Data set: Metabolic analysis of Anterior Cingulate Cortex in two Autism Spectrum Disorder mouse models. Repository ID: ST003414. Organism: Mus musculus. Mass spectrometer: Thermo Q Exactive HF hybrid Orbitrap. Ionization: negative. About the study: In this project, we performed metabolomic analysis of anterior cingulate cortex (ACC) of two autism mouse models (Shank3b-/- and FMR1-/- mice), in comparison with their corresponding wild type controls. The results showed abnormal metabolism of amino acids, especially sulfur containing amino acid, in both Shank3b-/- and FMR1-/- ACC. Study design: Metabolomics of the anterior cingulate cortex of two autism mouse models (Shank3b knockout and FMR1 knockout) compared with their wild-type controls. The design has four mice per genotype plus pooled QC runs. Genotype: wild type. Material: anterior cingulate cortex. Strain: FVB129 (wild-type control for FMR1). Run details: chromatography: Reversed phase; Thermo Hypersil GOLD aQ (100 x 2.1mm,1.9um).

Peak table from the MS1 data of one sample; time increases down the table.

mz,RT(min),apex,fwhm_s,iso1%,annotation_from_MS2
116.9291,0.11,4.2e6,1,-,
141.0176,0.11,3.7e6,1,-,
115.9213,0.11,3.5e6,1,-,
162.8942,0.11,2.7e6,1,-,
160.8934,0.11,1.9e6,1,-,
159.8946,0.11,1.8e6,1,-,
156.8955,0.11,1.6e6,1,-,
116.9289,0.33,1.3e6,1,-,
116.9290,0.43,1.6e6,1,-,
162.8941,0.52,2.5e6,1,-,
160.8934,0.52,1.7e6,1,-,
159.8945,0.52,1.6e6,1,-,
115.9212,0.53,1.0e7,4,-,
160.9361,0.53,4.6e6,4,-,
141.0174,0.53,3.1e6,33,-,
192.9658,0.53,1.3e6,1,-,
235.9740,0.53,2.4e8,2,4,
234.9763,0.53,1.2e8,3,-,
370.9236,0.53,1.2e8,2,-,
369.9257,0.53,9.3e7,2,-,
236.9718,0.53,4.4e7,2,4,
371.9208,0.53,3.5e7,2,20,
368.9279,0.53,2.2e7,2,-,
410.9388,0.53,1.3e7,2,-,
356.9077,0.53,1.0e7,2,-,
355.9100,0.53,8.5e6,2,-,
397.9201,0.53,6.9e6,2,-,
191.9844,0.53,6.9e6,2,-,
415.9288,0.53,4.8e6,2,26,
177.9687,0.53,4.6e6,5,-,
399.9159,0.53,3.9e6,2,36,
208.9507,0.53,3.3e6,4,6,
221.9586,0.53,3.3e6,6,9,
357.9046,0.53,3.0e6,2,-,
472.8491,0.53,2.9e6,2,-,
569.8660,0.53,2.7e6,2,40,
354.9110,0.53,2.6e6,2,-,
568.8682,0.53,2.6e6,2,-,
503.8774,0.53,2.6e6,2,-,
396.9226,0.53,2.5e6,2,-,
797.7777,0.53,2.5e6,2,-,
193.9637,0.53,2.4e6,1,-,
317.9774,0.53,2.3e6,5,-,
207.9793,0.53,2.1e6,1,-,
328.9131,0.53,2.1e6,1,-,
451.9293,0.53,2.1e6,3,-,
452.9272,0.53,2.0e6,3,32,
174.9552,0.53,1.9e6,6,-,
473.8471,0.53,1.8e6,2,-,
567.8698,0.53,1.6e6,2,-,
533.8685,0.53,1.6e6,2,-,
312.9180,0.53,1.5e6,2,-,
220.9607,0.53,1.4e6,6,-,
240.9688,0.53,1.4e6,3,-,
375.9184,0.53,1.3e6,2,-,
190.9863,0.53,1.2e6,2,-,
448.9013,0.56,2.6e6,5,-,
447.9035,0.56,2.5e6,5,-,
271.9411,0.56,2.3e6,11,2,
101.0612,0.58,1.3e6,33,6,
160.9360,0.80,1.6e6,5,-,
160.9360,0.92,1.7e6,2,-,
160.9360,0.95,2.0e6,4,-,
283.2649,0.97,8.5e6,768,-,
160.9360,1.01,2.0e6,2,-,
160.9360,1.06,2.4e6,4,-,
338.9894,1.08,1.5e7,5,7,C6H13O12P2-
116.9289,1.08,1.2e7,22,-,
194.9063,1.08,1.9e6,4,-,
117.9291,1.08,1.2e6,9,7,
303.0841,1.09,7.3e6,4,12,spaglumic acid; C11H16N2O8 [M-H]-
285.0735,1.09,6.3e6,4,11,
363.8789,1.09,1.8e6,4,-,
216.8543,1.09,1.5e6,4,-,
364.8762,1.09,1.3e6,4,-,
306.9613,1.10,5.3e6,4,-,
307.9589,1.10,4.4e6,4,-,
158.9396,1.10,3.3e6,6,-,
246.9400,1.10,3.2e6,4,4,
308.9562,1.10,1.9e6,4,10,
403.0096,1.10,1.8e6,3,19,
203.9479,1.10,1.7e6,4,4,
294.9941,1.12,1.3e6,3,-,
273.9668,1.12,2.2e7,3,11,
275.0892,1.12,1.0e7,4,11,
184.9861,1.12,6.9e6,5,3,
290.9801,1.12,3.5e6,3,-,
421.9887,1.12,2.2e6,3,-,
232.9400,1.12,1.7e6,2,-,
284.2683,1.12,1.6e6,763,-,
422.9865,1.12,1.2e6,2,-,
275.0224,1.14,9.2e6,3,9,
266.9009,1.14,4.7e6,3,-,
166.9756,1.14,3.8e6,4,-,
284.9116,1.14,3.7e6,3,-,
333.0278,1.14,2.2e6,3,-,
289.9823,1.14,1.8e6,3,-,
406.0073,1.14,1.6e6,3,-,
331.9484,1.14,1.2e6,3,-,
219.0123,1.14,1.2e6,3,-,
133.0147,1.14,3.5e7,6,4,C4H5O5-
196.8954,1.14,1.0e7,4,-,
178.8848,1.14,8.3e6,3,-,
259.0229,1.14,5.3e6,4,7,
268.9165,1.14,3.3e6,3,12,
349.0226,1.14,2.6e6,3,-,
138.9712,1.14,2.5e6,3,-,
328.9363,1.14,1.7e6,3,-,
152.9868,1.14,1.5e6,3,-,
213.9088,1.14,1.3e6,4,-,
174.0410,1.16,2.7e8,6,7,
130.0514,1.16,1.1e7,6,5,
115.0041,1.16,5.7e6,7,4,C4H3O4-
229.0124,1.16,4.7e6,4,5,C5H10O8P-
371.0715,1.16,2.9e6,4,-,
173.0097,1.16,2.5e6,7,-,
168.9912,1.16,2.4e6,4,-,
156.0308,1.16,2.2e6,5,-,C6H6NO4-
286.9251,1.16,1.8e6,3,-,
289.1161,1.16,1.5e6,4,-,
300.9409,1.16,1.3e6,3,-,
191.0203,1.17,2.2e7,7,5,
194.9470,1.17,1.3e7,3,-,
176.9364,1.17,8.8e6,4,-,
140.0123,1.17,7.2e6,4,-,
216.9290,1.17,6.8e6,3,-,
294.0004,1.17,6.0e6,4,-,
314.9062,1.17,5.1e6,3,-,
251.9897,1.17,4.1e6,4,-,
114.0201,1.17,3.6e6,6,-,
329.0611,1.17,3.0e6,3,-,
232.9030,1.17,2.5e6,3,-,
237.9893,1.17,2.4e6,3,-,
244.0233,1.17,2.0e6,3,-,
352.8622,1.17,2.0e6,2,-,
198.9184,1.17,2.0e6,3,-,
343.0767,1.17,2.0e6,3,-,C11H16N2NaO9-
259.9712,1.17,1.9e6,3,-,
330.8803,1.17,1.9e6,2,-,
111.0092,1.17,1.6e6,8,-,
315.9821,1.17,1.3e6,3,-,
248.9694,1.17,1.3e6,5,-,
357.9485,1.17,1.3e6,3,22,
146.0463,1.19,7.8e7,5,5,C5H8NO4-
132.0306,1.19,7.3e7,5,4,C4H6NO4-
128.0358,1.19,6.7e6,6,-,C5H6NO3-
266.0053,1.19,4.6e6,4,-,
425.0820,1.19,4.5e6,5,15,
168.0284,1.19,2.9e6,5,-,
178.9732,1.19,2.8e6,5,-,
301.0662,1.19,2.6e6,4,-,
129.0198,1.19,2.5e6,6,-,
565.0491,1.19,2.3e6,5,16,Uridine diphosphate glucose; C15H24N2O17P2 [M-H]-
242.0806,1.19,2.2e6,5,-,
174.0015,1.19,1.8e6,6,-,
363.9263,1.19,1.7e6,3,-,
287.9876,1.19,1.6e6,3,-,
303.9614,1.19,1.6e6,4,-,
287.0505,1.19,1.5e6,3,-,
280.0367,1.19,1.3e6,3,-,
315.0820,1.19,1.3e6,3,-,
281.9794,1.19,1.2e6,4,-,
243.9668,1.20,5.9e6,4,-,
168.0436,1.20,2.6e6,5,-,
147.0304,1.20,2.3e6,5,-,
279.0276,1.20,2.3e6,4,-,
154.9288,1.20,2.1e6,4,-,
221.9850,1.20,1.9e6,7,-,
379.9004,1.20,1.5e6,3,-,
321.0383,1.20,1.4e6,4,15,
413.0343,1.20,1.4e6,5,14,
174.0844,1.20,1.3e6,6,-,
124.0078,1.21,1.1e8,5,2,
134.8951,1.21,2.3e7,4,-,
179.0567,1.21,1.8e7,6,5,
215.0335,1.21,1.5e7,4,6,
239.0780,1.21,1.1e7,6,9,
271.0048,1.21,9.9e6,4,-,C4H12N2NaO6S2-
136.8922,1.21,6.9e6,4,-,
286.9788,1.21,6.7e6,4,-,
135.0304,1.21,5.0e6,5,-,
259.9407,1.21,2.8e6,5,-,
293.0434,1.21,2.5e6,5,-,
135.8953,1.21,2.1e6,4,-,
249.0227,1.21,1.7e6,3,-,C4H13N2O6S2-
225.0623,1.21,1.4e6,6,-,
309.0175,1.21,1.4e6,4,-,
406.9384,1.21,1.4e6,4,-,
175.0252,1.22,5.5e7,4,6,C6H7O6-
102.0565,1.22,7.9e6,6,4,
181.9666,1.22,5.0e6,4,-,
142.9991,1.22,3.0e6,3,-,
104.0358,1.22,2.4e6,5,-,
197.9405,1.22,2.1e6,4,-,
208.9858,1.22,1.8e6,4,-,
203.0211,1.22,1.8e6,4,-,
183.9636,1.22,1.5e6,4,-,
606.0764,1.22,1.4e6,5,-,
145.0624,1.23,4.1e7,5,4,
292.0595,1.23,3.3e6,4,7,
